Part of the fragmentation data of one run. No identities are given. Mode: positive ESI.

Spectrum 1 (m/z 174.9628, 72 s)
89.072: 7 | 90.987: 7 | 97.994: 21 | 99.056: 8 | 106.999: 66 | 108.996: 7 | 116.005: 100 | 117.004: 12 | 125.010: 16 | 132.000: 13 | 137.001: 48 | 137.998: 7 | 146.008: 47 | 156.960: 8

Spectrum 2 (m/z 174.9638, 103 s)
97.995: 40 | 107.000: 100 | 107.998: 14 | 108.998: 10 | 116.006: 96 | 117.004: 9 | 125.011: 17 | 132.052: 9 | 133.040: 9 | 137.001: 37 | 140.952: 9 | 146.007: 62 | 153.051: 12 | 173.082: 12

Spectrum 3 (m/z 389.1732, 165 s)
121.077: 50 | 137.944: 64 | 190.064: 53 | 199.081: 50 | 202.154: 49 | 224.092: 70 | 226.131: 55 | 308.053: 52 | 329.107: 50 | 334.126: 49 | 340.729: 48 | 386.252: 51 | 387.137: 64 | 387.177: 100

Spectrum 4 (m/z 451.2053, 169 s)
143.090: 7 | 181.120: 7 | 235.095: 7 | 255.124: 7 | 267.117: 9 | 283.109: 7 | 376.163: 7 | 380.202: 7 | 396.165: 7 | 423.178: 7 | 431.164: 8 | 435.161: 8 | 448.237: 8 | 449.216: 100

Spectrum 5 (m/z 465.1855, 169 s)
195.094: 29 | 209.088: 37 | 210.057: 25 | 238.142: 24 | 253.078: 31 | 271.099: 23 | 379.147: 24 | 404.099: 24 | 414.690: 23 | 417.191: 24 | 445.189: 31 | 449.225: 28 | 462.212: 25 | 463.212: 100

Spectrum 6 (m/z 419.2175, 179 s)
144.127: 15 | 149.084: 15 | 171.077: 20 | 173.093: 20 | 221.149: 16 | 264.977: 15 | 269.153: 20 | 289.121: 15 | 321.183: 15 | 323.205: 15 | 367.179: 15 | 386.240: 19 | 417.225: 100 | 417.287: 16

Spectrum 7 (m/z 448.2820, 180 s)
164.039: 56 | 209.129: 63 | 213.044: 45 | 233.112: 49 | 237.163: 55 | 243.099: 52 | 277.151: 58 | 277.196: 42 | 337.258: 47 | 351.197: 44 | 401.226: 55 | 431.210: 100 | 446.206: 60 | 446.286: 46

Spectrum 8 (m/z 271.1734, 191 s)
118.086: 65 | 131.087: 83 | 147.076: 70 | 157.099: 67 | 165.892: 70 | 169.050: 65 | 196.094: 83 | 223.166: 73 | 224.137: 70 | 227.099: 66 | 232.095: 73 | 240.108: 83 | 249.110: 66 | 269.190: 100

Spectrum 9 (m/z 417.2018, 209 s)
113.020: 8 | 169.099: 8 | 213.152: 9 | 275.127: 8 | 278.124: 8 | 295.131: 8 | 341.130: 8 | 356.191: 8 | 357.171: 11 | 394.192: 9 | 397.243: 11 | 401.227: 12 | 414.207: 12 | 415.210: 100

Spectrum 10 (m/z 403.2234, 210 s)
118.078: 9 | 145.062: 7 | 158.038: 8 | 259.142: 9 | 289.097: 8 | 289.182: 7 | 305.218: 8 | 322.118: 8 | 363.688: 8 | 369.214: 9 | 375.185: 9 | 384.291: 11 | 386.233: 9 | 401.230: 100

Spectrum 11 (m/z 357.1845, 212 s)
151.074: 33 | 167.068: 31 | 185.128: 54 | 191.064: 37 | 197.140: 28 | 241.118: 28 | 257.204: 39 | 277.177: 30 | 278.179: 34 | 301.211: 59 | 303.246: 29 | 325.217: 32 | 341.210: 100 | 355.189: 88

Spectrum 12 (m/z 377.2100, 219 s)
95.092: 11 | 121.063: 14 | 139.075: 14 | 166.074: 11 | 187.112: 13 | 249.245: 13 | 254.144: 11 | 255.108: 12 | 257.151: 14 | 319.221: 11 | 343.218: 19 | 357.206: 15 | 361.249: 21 | 375.214: 100

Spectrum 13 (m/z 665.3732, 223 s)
133.065: 52 | 137.069: 65 | 142.079: 57 | 209.109: 84 | 331.186: 59 | 333.209: 52 | 367.762: 56 | 375.250: 52 | 376.118: 57 | 473.727: 63 | 556.106: 57 | 587.108: 75 | 662.374: 74 | 663.328: 100

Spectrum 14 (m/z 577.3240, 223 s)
224.062: 65 | 224.125: 71 | 314.096: 66 | 335.222: 100 | 338.144: 67 | 344.077: 66 | 388.160: 66 | 401.969: 75 | 413.701: 68 | 499.719: 70 | 532.992: 72 | 535.365: 70 | 568.185: 70 | 574.272: 95

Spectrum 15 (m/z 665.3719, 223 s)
183.118: 80 | 185.141: 88 | 201.114: 100 | 210.088: 80 | 297.070: 82 | 311.248: 85 | 381.202: 82 | 391.078: 88 | 407.258: 87 | 424.261: 87 | 498.270: 87 | 627.809: 95 | 628.301: 93 | 663.318: 90

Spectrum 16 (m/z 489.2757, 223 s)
123.075: 85 | 155.104: 100 | 204.108: 94 | 227.078: 84 | 312.197: 84 | 351.205: 82 | 353.218: 84 | 370.159: 82 | 402.083: 87 | 423.277: 85 | 452.666: 92 | 466.168: 84 | 486.291: 89 | 487.324: 97

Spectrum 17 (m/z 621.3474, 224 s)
123.009: 42 | 241.106: 42 | 288.249: 42 | 310.224: 79 | 311.238: 66 | 331.107: 42 | 331.146: 60 | 333.199: 100 | 335.219: 52 | 383.118: 41 | 601.188: 41 | 618.368: 44 | 619.300: 51 | 619.351: 81

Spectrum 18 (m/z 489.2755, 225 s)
138.101: 92 | 205.090: 79 | 229.201: 83 | 245.084: 74 | 256.060: 74 | 293.173: 79 | 303.128: 80 | 308.331: 91 | 325.212: 83 | 331.171: 100 | 332.172: 73 | 451.698: 83 | 487.164: 89 | 487.322: 95

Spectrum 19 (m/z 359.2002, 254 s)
135.084: 14 | 179.112: 14 | 234.138: 17 | 239.104: 15 | 257.115: 14 | 266.089: 15 | 279.177: 17 | 289.047: 15 | 298.193: 16 | 309.163: 15 | 329.193: 16 | 337.043: 16 | 356.251: 17 | 357.204: 100

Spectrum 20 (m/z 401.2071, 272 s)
167.078: 18 | 208.094: 17 | 219.103: 16 | 259.129: 17 | 281.206: 19 | 308.125: 17 | 325.215: 17 | 326.214: 16 | 328.086: 17 | 338.060: 19 | 348.666: 19 | 358.155: 20 | 382.258: 19 | 399.216: 100

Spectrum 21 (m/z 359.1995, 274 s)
119.082: 19 | 131.082: 19 | 132.994: 19 | 187.944: 19 | 192.153: 26 | 231.130: 20 | 236.139: 20 | 261.969: 21 | 262.192: 23 | 272.189: 20 | 279.155: 34 | 341.212: 21 | 357.150: 100 | 357.204: 31

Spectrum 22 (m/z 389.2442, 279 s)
133.086: 77 | 137.048: 66 | 167.030: 66 | 225.049: 66 | 260.165: 72 | 275.049: 74 | 309.201: 93 | 313.218: 68 | 353.151: 66 | 354.156: 74 | 367.181: 69 | 370.680: 86 | 387.205: 100 | 387.255: 82

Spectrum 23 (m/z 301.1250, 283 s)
147.084: 18 | 171.004: 17 | 173.133: 17 | 177.109: 21 | 189.016: 100 | 215.144: 17 | 256.050: 18 | 258.121: 18 | 258.187: 17 | 271.133: 18 | 283.205: 18 | 284.208: 25 | 293.153: 18 | 299.081: 24

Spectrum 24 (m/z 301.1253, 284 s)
136.925: 26 | 153.126: 35 | 170.105: 25 | 171.004: 90 | 171.056: 27 | 173.129: 42 | 189.016: 100 | 201.128: 25 | 217.151: 33 | 228.102: 27 | 230.078: 44 | 240.985: 35 | 266.850: 30 | 280.083: 24

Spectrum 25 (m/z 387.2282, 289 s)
109.067: 35 | 156.140: 41 | 160.122: 36 | 187.813: 34 | 218.170: 39 | 226.794: 36 | 243.961: 49 | 309.208: 86 | 310.102: 43 | 317.179: 37 | 321.311: 36 | 358.166: 42 | 384.214: 48 | 385.235: 100

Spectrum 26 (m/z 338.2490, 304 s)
111.044: 43 | 159.111: 39 | 207.059: 43 | 245.025: 48 | 276.203: 42 | 277.186: 43 | 280.909: 42 | 287.145: 43 | 292.192: 40 | 301.115: 43 | 312.993: 41 | 319.228: 100 | 323.199: 48 | 336.252: 90

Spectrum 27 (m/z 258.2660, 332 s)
61.996: 57 | 123.078: 44 | 149.008: 43 | 162.972: 36 | 175.932: 42 | 197.993: 39 | 209.094: 37 | 215.927: 35 | 218.087: 44 | 220.906: 47 | 227.048: 37 | 240.259: 37 | 251.118: 38 | 256.264: 100

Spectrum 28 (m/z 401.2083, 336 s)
103.985: 42 | 159.117: 34 | 167.076: 37 | 172.849: 35 | 181.125: 37 | 199.077: 51 | 225.124: 35 | 274.152: 60 | 315.161: 47 | 339.125: 36 | 384.256: 36 | 385.236: 53 | 387.253: 55 | 399.217: 100

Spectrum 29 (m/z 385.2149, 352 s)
173.064: 29 | 207.024: 29 | 209.114: 28 | 213.157: 29 | 238.151: 32 | 266.914: 28 | 307.189: 39 | 327.235: 28 | 344.035: 28 | 355.144: 28 | 358.203: 31 | 366.207: 31 | 382.296: 30 | 383.221: 100

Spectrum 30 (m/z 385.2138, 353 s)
103.009: 56 | 135.082: 66 | 151.125: 54 | 167.056: 61 | 185.087: 58 | 241.165: 58 | 327.146: 59 | 337.679: 54 | 350.099: 55 | 364.716: 58 | 368.283: 63 | 376.729: 68 | 383.217: 100 | 383.317: 58

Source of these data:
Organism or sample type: Cyanobacteria
MS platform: maXis
Study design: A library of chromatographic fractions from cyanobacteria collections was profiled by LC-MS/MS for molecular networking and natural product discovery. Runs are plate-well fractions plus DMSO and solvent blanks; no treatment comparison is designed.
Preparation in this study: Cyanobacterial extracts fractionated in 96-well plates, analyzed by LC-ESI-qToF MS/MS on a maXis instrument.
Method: LC-ESI-qToF MS/MS, maXis
Title: Cyanobacteria
Repository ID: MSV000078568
